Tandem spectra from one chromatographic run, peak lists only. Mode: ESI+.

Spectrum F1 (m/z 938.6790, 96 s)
Large (>30%): 434.3225	452.3298	470.3419 | Medium (10-30%): 322.2582	416.3120 | Small (<10%): 341.2767	415.3056	869.9589	921.6526	938.6663

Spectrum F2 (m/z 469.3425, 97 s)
Large (>30%): 341.2763	416.3093	434.3203 | Medium (10-30%): 340.2706	415.3028 | Small (<10%): 227.1417	323.2683	370.2363	433.3144	452.3303

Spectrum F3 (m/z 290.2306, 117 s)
Large (>30%): 85.0280 | Medium (10-30%): 147.1198 | Small (<10%): 159.1151	231.9962

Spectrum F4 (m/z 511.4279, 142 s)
Large (>30%): 511.4242 | Medium (10-30%): 111.0808 | Small (<10%): 119.0865	122.1035	314.2825

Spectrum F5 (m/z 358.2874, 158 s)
Large (>30%): 85.0970	95.0835	133.0980	137.0948	145.0997	189.1600	198.0880	216.9508	230.1981	341.2074

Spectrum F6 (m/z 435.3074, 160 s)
Large (>30%): 64.9777	119.0844	123.0817	233.1115	276.1904	405.1537 | Medium (10-30%): 269.1403

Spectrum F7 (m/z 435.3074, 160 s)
Large (>30%): 435.3024 | Medium (10-30%): 120.0878 | Small (<10%): 179.1049	240.1546	279.1590	284.1880	335.2318	350.7446	403.2641	417.2145

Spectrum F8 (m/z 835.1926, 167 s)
Large (>30%): 835.1837 | Medium (10-30%): 617.2786 | Small (<10%): 695.9225

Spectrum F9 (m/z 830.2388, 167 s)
Large (>30%): 813.1984 | Medium (10-30%): 814.2066	830.2271 | Small (<10%): 92.9893	502.4588	575.2778

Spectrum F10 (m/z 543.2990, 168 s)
Large (>30%): 543.2943 | Medium (10-30%): 294.9547 | Small (<10%): 129.0627	218.0997	264.1818	311.1782	328.2123	355.1849	463.1135

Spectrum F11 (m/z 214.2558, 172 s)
Large (>30%): 214.2526 | Small (<10%): 91.0547	100.0750	109.0967

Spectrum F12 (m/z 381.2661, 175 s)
Large (>30%): 381.2605 | Medium (10-30%): 83.0843	97.1008 | Small (<10%): 69.0434	71.0826	143.0819	216.9460	222.9677	237.1056	307.2324

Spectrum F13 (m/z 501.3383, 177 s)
Large (>30%): 360.3123	440.2769	501.3325 | Medium (10-30%): 88.1177	140.0781	182.0797	190.1800	239.1991	243.2025	381.2331

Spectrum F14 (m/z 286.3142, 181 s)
Large (>30%): 71.0841	109.0992	181.1352	227.1390	268.3061	269.2108 | Medium (10-30%): 181.0821

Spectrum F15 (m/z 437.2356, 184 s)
Large (>30%): 396.1902	437.2293 | Medium (10-30%): 71.0856	95.0834	132.0997	134.1060	185.1289	190.9469	210.1164	250.0957

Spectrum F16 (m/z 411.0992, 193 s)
Large (>30%): 93.0718	112.0742	135.0031	158.1257	348.2981 | Medium (10-30%): 294.2136

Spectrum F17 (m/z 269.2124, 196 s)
Large (>30%): 269.2093 | Medium (10-30%): 104.9923	213.1252 | Small (<10%): 167.1369	168.0909	227.1384

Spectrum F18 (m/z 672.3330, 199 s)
Large (>30%): 590.3207 | Medium (10-30%): 509.2039	531.2485	591.3253 | Small (<10%): 104.1056	221.1376	231.1599	252.1633	655.4963	672.3233

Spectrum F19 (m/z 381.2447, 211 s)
Large (>30%): 67.0533	143.0829	275.0318 | Medium (10-30%): 331.2611	363.2986 | Small (<10%): 109.1004

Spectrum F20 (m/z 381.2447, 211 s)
Large (>30%): 89.0586	113.0590	196.1227	203.1440	231.1322	247.1680	324.1507	331.2654	349.2754	363.2873

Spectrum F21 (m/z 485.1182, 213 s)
Large (>30%): 485.1134 | Medium (10-30%): 90.0610	96.9198	133.1036 | Small (<10%): 134.0884	156.0659	177.1066	228.0824	360.1456

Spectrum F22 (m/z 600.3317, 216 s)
Large (>30%): 518.3224 | Medium (10-30%): 104.1073	437.2033	519.3255 | Small (<10%): 459.2502	460.2511	481.2358	540.3073	541.2965	600.3298

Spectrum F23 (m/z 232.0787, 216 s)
Large (>30%): 176.0626	177.0689	203.0714	204.0791 | Medium (10-30%): 77.0373	154.0301	178.0649	202.0615	232.0748

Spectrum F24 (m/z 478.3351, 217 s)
Large (>30%): 478.3290 | Medium (10-30%): 86.0945	181.0308	337.2756 | Small (<10%): 62.0592	209.1174	251.1617	306.2804

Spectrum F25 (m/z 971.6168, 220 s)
Large (>30%): 104.1064	518.3215 | Medium (10-30%): 519.3259 | Small (<10%): 459.2487	486.3461	496.3368	519.0355	521.2856	551.3683	889.3597

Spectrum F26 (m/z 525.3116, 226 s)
Large (>30%): 71.0833	86.0974	105.1094	185.0760	464.2442	525.3089 | Medium (10-30%): 104.1049	184.0734	192.9564	328.2541

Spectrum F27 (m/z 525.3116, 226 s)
Large (>30%): 525.3066 | Medium (10-30%): 464.2468	482.2631 | Small (<10%): 104.1035	179.9800	184.0702	185.0756	309.1606	327.1992	508.2943

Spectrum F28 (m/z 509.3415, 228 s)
Large (>30%): 466.2931 | Medium (10-30%): 104.1072	184.0734	346.3340	448.2821	509.3351 | Small (<10%): 86.0969	120.9662	195.0036	467.2950

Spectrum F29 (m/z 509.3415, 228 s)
Large (>30%): 466.2931	509.3359 | Medium (10-30%): 448.2817 | Small (<10%): 104.1066	120.9648	145.9985	184.0728	346.3345	467.2970	492.3434

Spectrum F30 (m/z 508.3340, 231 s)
Large (>30%): 448.2809	466.2920 | Medium (10-30%): 465.2863	508.3288 | Small (<10%): 179.1059	209.1149	251.1646	346.3302	447.2725	491.3184

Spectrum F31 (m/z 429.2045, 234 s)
Large (>30%): 347.1973 | Medium (10-30%): 197.0761	348.2029 | Small (<10%): 104.9916	118.1244	123.1133	181.0831	237.1433	341.0178

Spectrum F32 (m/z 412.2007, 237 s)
Large (>30%): 104.1070	117.0561	149.0593	173.1351	185.0753	240.1729 | Medium (10-30%): 366.3716

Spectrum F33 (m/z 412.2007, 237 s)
Large (>30%): 412.1947 | Medium (10-30%): 87.0444 | Small (<10%): 105.0335	163.0715	352.2305

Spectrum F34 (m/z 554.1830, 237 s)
Large (>30%): 223.0638	355.0696 | Medium (10-30%): 73.0470	266.9990	281.0505	356.0701 | Small (<10%): 207.0326	297.0822	341.0166	371.1006

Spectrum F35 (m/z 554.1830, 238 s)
Large (>30%): 223.0628	355.0693	371.1009 | Medium (10-30%): 281.0508	297.0823	356.0715	372.1030 | Small (<10%): 73.0464	266.9982	503.1091

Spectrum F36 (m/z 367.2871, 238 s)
Large (>30%): 367.2828 | Medium (10-30%): 285.1840 | Small (<10%): 166.0876	285.1061	337.2722	349.2664

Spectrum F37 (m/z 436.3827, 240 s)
Large (>30%): 264.2679	265.2695 | Medium (10-30%): 209.1131	282.2780 | Small (<10%): 164.9198	221.2251	357.2395	401.1728	407.3654	418.3338

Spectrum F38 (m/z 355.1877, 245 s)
Large (>30%): 104.9918	273.1815 | Medium (10-30%): 107.0684	206.1997	324.3276	338.3123	338.3410 | Small (<10%): 259.2626	310.3085	320.3021

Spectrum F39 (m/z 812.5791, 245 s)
Large (>30%): 661.5533	679.5673 | Medium (10-30%): 662.5533	680.5691 | Small (<10%): 109.0999	165.1218	184.0766	411.2750	697.5763	732.5969

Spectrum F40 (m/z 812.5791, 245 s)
Large (>30%): 679.5643	732.6121 | Medium (10-30%): 661.5567	680.5682 | Small (<10%): 86.0951	207.1024	697.5722	698.5768	733.6079	739.5002

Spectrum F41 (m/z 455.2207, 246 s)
Large (>30%): 373.2109 | Medium (10-30%): 180.1116	374.2147 | Small (<10%): 86.0352	104.9905	173.0897	236.0909	338.3434

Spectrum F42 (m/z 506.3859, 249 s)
Large (>30%): 506.3814 | Medium (10-30%): 72.0441 | Small (<10%): 104.1087	106.1103	107.0833	123.0418	247.2416	297.0312	463.2679	488.3633

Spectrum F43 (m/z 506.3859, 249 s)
Large (>30%): 506.3804 | Medium (10-30%): 72.0422	427.3642 | Small (<10%): 361.1861

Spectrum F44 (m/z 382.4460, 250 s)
Large (>30%): 300.1980	364.2824

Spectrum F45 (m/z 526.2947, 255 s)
Large (>30%): 526.2880 | Medium (10-30%): 465.2343 | Small (<10%): 104.1070	133.0856	184.0750	185.0728	263.2395	327.1991	483.2575	508.3681

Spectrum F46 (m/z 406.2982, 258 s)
Large (>30%): 248.1622	266.1722	325.2106 | Medium (10-30%): 104.9914	105.0673	346.3088 | Small (<10%): 193.0854

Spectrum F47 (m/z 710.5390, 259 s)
Large (>30%): 221.1750	250.1770	325.2116 | Medium (10-30%): 81.0183	266.1704 | Small (<10%): 123.0398	206.1511	248.1622	326.2120	362.3032

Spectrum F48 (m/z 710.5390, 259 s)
Large (>30%): 221.1755	325.2119	408.3095 | Medium (10-30%): 81.0192	250.1789	266.1734	406.2923	409.3122 | Small (<10%): 326.2173	710.5374

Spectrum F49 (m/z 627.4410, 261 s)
Large (>30%): 325.2113	627.4320 | Medium (10-30%): 314.3415 | Small (<10%): 223.0607	251.1766	284.9654	325.2671	326.2142	523.2451	545.3343

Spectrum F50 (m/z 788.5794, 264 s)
Large (>30%): 655.5660 | Medium (10-30%): 637.5523	656.5702 | Small (<10%): 159.1129	239.1776	273.2234	400.2213	449.2044	619.5425	638.5586

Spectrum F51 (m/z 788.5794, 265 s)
Large (>30%): 655.5652 | Medium (10-30%): 656.5702	673.5787	708.6122 | Small (<10%): 173.1308	341.1913	466.2459	509.4331	592.3910	709.6100

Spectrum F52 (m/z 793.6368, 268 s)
Large (>30%): 81.0188	221.1747	250.1776 | Medium (10-30%): 94.0260	164.1045	222.1799	266.1733	362.3035 | Small (<10%): 220.1660	249.1706

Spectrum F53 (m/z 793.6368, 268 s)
Large (>30%): 221.1749	250.1769	266.1721	408.3073 | Medium (10-30%): 81.0179	206.1494	220.1679	222.1833	294.1654	362.3037

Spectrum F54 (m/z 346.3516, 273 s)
Large (>30%): 346.3467 | Medium (10-30%): 91.0553	269.2446 | Small (<10%): 71.0857	244.0932	284.2637

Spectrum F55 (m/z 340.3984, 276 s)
Large (>30%): 340.3945 | Small (<10%): 60.0802	64.9784

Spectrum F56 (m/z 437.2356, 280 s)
Large (>30%): 437.2298 | Medium (10-30%): 67.0553	72.0898 | Small (<10%): 107.0843	153.0539	169.0831	193.0863	209.1151	364.2556	377.1989

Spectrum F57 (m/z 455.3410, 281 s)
Large (>30%): 455.3349 | Medium (10-30%): 155.0085	374.2063 | Small (<10%): 123.0426	178.0851	228.0827	229.0830	301.2111	373.2170

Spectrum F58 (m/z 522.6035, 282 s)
Large (>30%): 97.1012	522.5973 | Medium (10-30%): 103.0132	135.0815	184.0734	211.0952	225.1098	311.2946	441.1701	505.1045

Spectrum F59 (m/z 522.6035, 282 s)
Large (>30%): 522.5981 | Medium (10-30%): 231.0587	441.1697 | Small (<10%): 97.0630	170.0844	184.0706	336.2558	435.2562	463.1931	495.9356

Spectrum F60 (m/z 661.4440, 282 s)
Large (>30%): 301.2114	383.2156	661.4379 | Medium (10-30%): 104.9918	579.4307 | Small (<10%): 302.2148	382.2390	400.9925	523.8983	580.4370

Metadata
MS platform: 6560 Q-TOF LC/MS
Study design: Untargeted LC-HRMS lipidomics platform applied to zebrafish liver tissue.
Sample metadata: run type: pooled QC
Data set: Lipidomics of zebrafish liver tissues
Repository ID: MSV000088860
